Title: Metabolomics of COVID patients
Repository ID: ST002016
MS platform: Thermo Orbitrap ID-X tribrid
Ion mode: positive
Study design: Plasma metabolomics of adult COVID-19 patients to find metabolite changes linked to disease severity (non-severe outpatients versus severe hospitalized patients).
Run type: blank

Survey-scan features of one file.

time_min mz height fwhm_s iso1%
10.30 259.1903 7.5e5 4 -
10.30 348.9899 6.4e5 3 -
10.30 99.0443 6.2e5 27 -
10.30 350.9870 5.0e5 2 -
10.30 297.1673 4.8e5 8 -
10.30 94.0415 3.7e5 12 -
10.30 293.2111 2.9e6 20 -
10.30 227.1642 1.9e6 12 -
10.30 225.1461 1.6e6 9 -
10.30 170.1539 7.2e5 4 -
10.30 421.2378 7.1e5 15 -
10.30 198.1853 6.5e5 3 -
10.30 291.1567 6.2e5 5 -
10.30 161.1325 5.6e5 10 -
10.30 281.2114 5.3e5 2 -
10.30 113.0599 5.3e5 14 -
10.30 214.1703 3.2e5 2 -
10.31 351.2346 2.1e6 20 -
10.31 213.1486 1.5e6 4 -
10.31 193.1199 1.2e6 10 -
10.31 335.1830 9.7e5 4 -
10.31 370.2487 9.2e5 4 -
10.31 147.1169 6.9e5 15 -
10.31 103.0061 6.3e5 16 -
10.31 325.2189 5.9e5 11 -
10.31 343.2298 5.6e5 15 -
10.31 185.1172 3.7e5 4 -
10.32 179.1067 3.2e6 3 -
10.32 267.1955 2.6e6 20 -
10.32 296.2302 2.3e6 23 -
10.32 285.2061 1.5e6 15 -
10.32 271.1882 1.5e6 4 -
10.32 242.2842 1.3e6 7 -
10.32 237.0793 1.2e6 10 -
10.32 326.3782 9.5e5 2 -
10.32 344.3342 9.5e5 8 -
10.32 337.1987 8.6e5 28 -
10.32 255.1387 8.0e5 14 -
10.32 505.3347 6.6e5 4 -
10.32 239.1827 4.3e5 7 -
10.32 141.1275 4.1e5 12 -
10.32 311.1851 2.0e6 3 -
10.32 237.1849 1.4e6 9 -
10.32 333.1673 1.4e6 4 -
10.32 263.1253 1.3e6 4 -
10.32 210.1853 1.3e6 4 -
10.32 339.1961 8.7e5 14 -
10.32 231.1355 7.9e5 9 -
10.32 165.1638 4.8e5 11 -
10.32 125.0598 4.5e5 14 -
10.32 187.1481 3.9e5 5 -
10.33 330.3368 2.5e6 4 20
10.33 259.1724 1.9e6 14 -
10.33 369.2248 1.2e6 15 -
10.33 121.1013 1.2e6 34 -
10.33 261.1461 9.1e5 7 -
10.33 365.1933 7.5e5 21 -
10.33 281.2098 7.2e5 9 -
10.33 241.1231 7.0e5 10 -
10.33 383.2234 5.7e5 21 -
10.33 339.1778 5.0e5 4 -
10.33 350.2016 4.9e5 8 -
10.33 251.1253 4.6e5 9 -
10.33 325.1622 4.5e5 5 -
10.33 390.3495 4.4e5 4 -
10.34 269.1724 1.9e6 5 -
10.34 242.2115 1.5e6 4 -
10.34 277.0719 1.2e6 7 -
10.34 405.2846 1.1e6 4 -
10.34 313.1806 1.1e6 11 -
10.34 245.1512 1.0e6 4 -
10.34 111.0806 1.0e6 26 -
10.34 387.3215 6.9e5 3 -
10.34 256.1809 6.6e5 12 -
10.34 428.2700 6.4e5 2 -
10.34 205.1587 6.4e5 4 -
10.34 383.2039 5.6e5 6 -
10.34 297.2046 5.3e5 14 -
10.34 287.2217 5.3e5 8 -
10.34 241.1619 2.9e6 14 -
10.34 215.1641 1.6e6 4 -
10.34 135.1169 1.1e6 20 -
10.34 286.3105 8.6e5 4 -
10.34 127.1118 7.4e5 12 -
10.34 219.1380 6.9e5 4 -
10.34 189.1638 5.4e5 12 -
10.34 258.2063 4.6e5 3 -
10.34 228.1859 4.0e5 2 -
10.35 322.3468 3.2e6 5 20
10.35 267.1956 2.2e6 3 30
10.35 235.1668 2.0e6 12 -
10.35 237.1848 2.0e6 3 -
10.35 349.1985 2.0e6 17 -
10.35 299.2037 1.4e6 16 -
10.35 299.3057 1.1e6 3 -
10.35 293.1726 9.2e5 18 -
10.35 299.1650 7.2e5 9 -
10.35 369.1517 7.1e5 2 -
10.35 183.1016 6.7e5 11 -
10.35 167.1067 5.5e5 16 -
10.35 352.2383 5.4e5 13 -
10.35 256.2998 5.3e5 6 -
10.35 149.0121 4.9e5 3 -
10.35 85.0650 4.8e5 4 -
10.35 241.2526 4.4e5 6 -
10.35 388.3056 4.2e5 2 -
10.36 251.1618 2.2e6 14 -
10.36 307.1882 1.9e6 20 -
10.36 227.1278 1.7e6 3 -
10.36 155.1066 1.6e6 7 -
10.36 285.1881 1.3e6 12 -
10.36 339.2141 1.2e6 14 -
10.36 327.2158 9.2e5 22 -
10.36 325.1806 8.1e5 10 -
10.36 353.1933 4.4e5 4 -
10.36 253.1983 4.2e5 2 -
10.36 221.1512 1.9e6 22 -
10.36 207.1355 1.6e6 10 -
10.36 425.2329 1.5e6 21 -
10.36 97.0650 1.1e6 32 -
10.36 327.1963 1.0e6 13 -
10.36 235.1329 6.9e5 2 -
10.36 358.2488 5.9e5 13 -
10.36 217.1433 5.8e5 6 -
10.37 250.1186 2.6e6 3 -
10.37 185.1536 2.4e6 26 -
10.37 284.3312 1.8e6 4 -
10.37 397.2380 1.5e6 17 -
10.37 395.2223 1.5e6 16 -
10.37 341.2300 1.0e6 12 -
10.37 360.3624 9.9e5 4 -
10.37 328.3209 7.1e5 4 -
10.37 257.1747 6.9e5 8 -
10.37 161.0961 6.9e5 6 -
10.37 250.1858 5.6e5 8 -
10.37 169.0859 5.6e5 16 -
10.37 105.0337 5.0e5 6 -
10.37 225.2214 4.5e5 2 -
10.37 219.0474 4.4e5 4 -
10.38 215.1462 2.6e6 12 -
10.38 339.2346 1.4e6 18 -
10.38 387.2562 7.5e5 14 -
10.38 239.1253 7.2e5 6 -
10.38 219.1358 6.9e5 7 -
10.38 233.0573 5.4e5 2 -
10.38 248.2373 5.2e5 2 -
10.38 355.2090 5.2e5 8 -
10.38 191.1430 5.1e5 3 -
10.38 225.1850 3.2e6 15 20
10.38 333.2636 7.0e5 6 -
10.38 423.2173 6.8e5 22 -
10.38 309.1674 6.2e5 3 -
10.38 93.0701 5.9e5 20 -
10.38 385.2400 5.8e5 20 -
10.39 351.2141 3.2e6 20 -
10.39 293.2111 2.5e6 5 -
10.39 167.1431 1.9e6 12 -
10.39 254.2114 1.8e6 4 -
10.39 253.1799 1.7e6 8 -
10.39 410.2411 1.5e6 15 -
10.39 219.1743 1.4e6 3 -
10.39 253.1410 1.3e6 11 -
10.39 267.1568 1.1e6 4 -
10.39 314.2690 9.0e5 10 -
10.39 283.1701 7.9e5 18 -
10.39 109.0650 7.2e5 27 -
10.39 217.1223 5.5e5 5 -
10.39 329.2143 3.9e5 2 -
10.40 273.1882 1.8e6 15 -
10.40 149.0961 1.6e6 12 -
10.40 336.2227 1.5e6 25 -
10.40 314.2408 1.1e6 19 -
10.40 269.1544 8.9e5 18 -
10.40 275.1618 7.8e5 7 -
10.40 175.1481 6.3e5 4 -
10.40 200.1546 5.4e5 4 -
10.40 311.2216 3.1e6 26 -
10.40 277.2161 2.1e6 5 -
10.40 357.2454 2.0e6 24 -
10.40 283.1880 1.4e6 3 -
10.40 253.1594 1.3e6 11 -
10.40 309.1858 8.9e5 15 -
10.40 427.2483 8.6e5 9 -
10.40 163.1118 5.9e5 2 -
10.40 257.1148 5.8e5 2 -
10.40 122.9749 5.5e5 6 -
10.40 272.2221 5.3e5 2 -
10.40 199.1149 4.9e5 2 -
10.41 355.2457 1.4e6 13 -
10.41 308.1605 1.3e6 4 -
10.41 249.1461 1.2e6 12 -
10.41 137.1325 9.8e5 16 -
10.41 381.2247 9.7e5 8 -
10.41 301.1322 8.1e5 4 -
10.41 141.0911 7.5e5 21 -
10.41 129.1275 6.8e5 3 -
10.41 310.2075 6.1e5 11 -
10.41 205.1223 5.2e5 4 -
10.41 272.2122 5.0e5 3 -
10.41 411.2346 4.0e5 3 -
